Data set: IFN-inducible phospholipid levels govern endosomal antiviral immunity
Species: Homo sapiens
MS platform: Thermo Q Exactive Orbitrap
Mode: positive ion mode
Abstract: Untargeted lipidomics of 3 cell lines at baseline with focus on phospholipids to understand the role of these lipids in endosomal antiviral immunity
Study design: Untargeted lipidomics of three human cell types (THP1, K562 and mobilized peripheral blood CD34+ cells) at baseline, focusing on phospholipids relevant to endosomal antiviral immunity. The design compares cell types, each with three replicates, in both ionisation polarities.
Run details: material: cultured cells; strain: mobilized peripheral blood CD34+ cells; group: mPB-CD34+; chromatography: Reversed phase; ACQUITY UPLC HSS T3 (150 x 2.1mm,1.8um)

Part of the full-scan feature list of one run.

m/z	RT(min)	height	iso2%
326.269	6.02	1.2e4	-
341.305	6.02	1.1e4	-
164.144	6.02	6.7e3	-
328.321	6.04	2.6e4	-
473.345	6.04	1.2e4	-
509.417	6.04	7.2e3	-
526.314	6.05	2.9e4	-
181.033	6.05	8.5e3	-
167.034	6.05	6.9e3	-
263.237	6.05	6.5e3	-
580.361	6.07	1.4e4	-
218.191	6.07	6.0e3	-
399.358	6.08	3.3e4	-
238.228	6.08	7.6e3	-
788.611	6.08	7.3e3	-
524.335	6.10	7.0e4	-
594.377	6.10	2.3e4	-
285.226	6.10	8.3e3	-
185.129	6.10	7.1e3	-
198.199	6.11	1.5e4	-
216.091	6.11	8.6e3	-
221.218	6.11	8.5e3	-
169.177	6.11	7.5e3	-
262.150	6.11	7.2e3	-
332.894	6.11	6.5e3	-
429.319	6.13	2.5e4	-
465.390	6.13	2.4e4	-
407.337	6.13	1.5e4	-
249.249	6.13	1.3e4	-
252.228	6.13	6.5e3	-
516.209	6.13	6.1e3	-
518.322	6.14	2.8e4	-
235.233	6.14	2.0e4	-
470.369	6.14	8.7e3	-
381.340	6.14	8.7e3	-
270.957	6.14	8.3e3	-
188.143	6.14	8.3e3	-
132.147	6.14	7.8e3	-
628.959	6.14	7.0e3	-
172.170	6.14	6.7e3	-
522.356	6.16	6.6e4	-
169.164	6.16	7.2e3	-
201.976	6.16	6.9e3	-
314.269	6.16	6.9e3	-
244.191	6.16	6.5e3	-
458.323	6.17	7.9e3	-
166.123	6.17	6.9e3	-
197.193	6.19	1.8e4	-
141.133	6.19	1.4e4	-
239.942	6.19	6.5e3	-
608.392	6.20	1.8e4	-
848.630	6.20	1.3e4	-
267.232	6.20	1.3e4	-
164.128	6.20	1.1e4	-
591.388	6.20	9.2e3	-
768.537	6.20	8.6e3	-
433.332	6.20	8.3e3	-
362.957	6.20	8.2e3	-
156.102	6.20	7.7e3	-
167.107	6.20	7.1e3	-
476.358	6.22	2.7e4	-
288.254	6.22	7.6e3	-
127.126	6.23	1.7e4	-
142.145	6.23	7.7e3	-
185.173	6.23	6.6e3	-
380.337	6.25	4.1e4	-
421.364	6.25	2.7e4	-
385.292	6.25	1.3e4	-
203.088	6.25	1.0e4	-
295.227	6.25	7.7e3	-
183.149	6.25	6.7e3	-
263.237	6.25	6.7e3	-
363.311	6.26	2.5e4	-
156.079	6.26	9.5e3	-
132.096	6.26	8.7e3	-
237.955	6.26	7.7e3	-
238.228	6.26	7.6e3	-
167.034	6.26	7.2e3	-
327.202	6.26	7.0e3	-
250.251	6.26	6.2e3	-
165.139	6.26	6.0e3	-
454.293	6.28	3.3e4	-
441.321	6.28	2.1e4	-
547.361	6.28	1.1e4	-
531.387	6.28	9.1e3	-
477.360	6.28	8.6e3	-
181.122	6.28	6.8e3	-
804.604	6.29	2.9e4	-
550.351	6.29	2.1e4	-
421.271	6.29	1.6e4	-
225.149	6.29	7.3e3	-
192.138	6.29	6.7e3	-
211.144	6.29	6.2e3	-
480.309	6.31	5.7e4	-
197.194	6.31	1.3e4	-
214.180	6.31	8.4e3	-
598.452	6.31	7.6e3	-
210.197	6.31	6.7e3	-
132.134	6.32	2.5e4	-
360.362	6.32	8.0e3	-
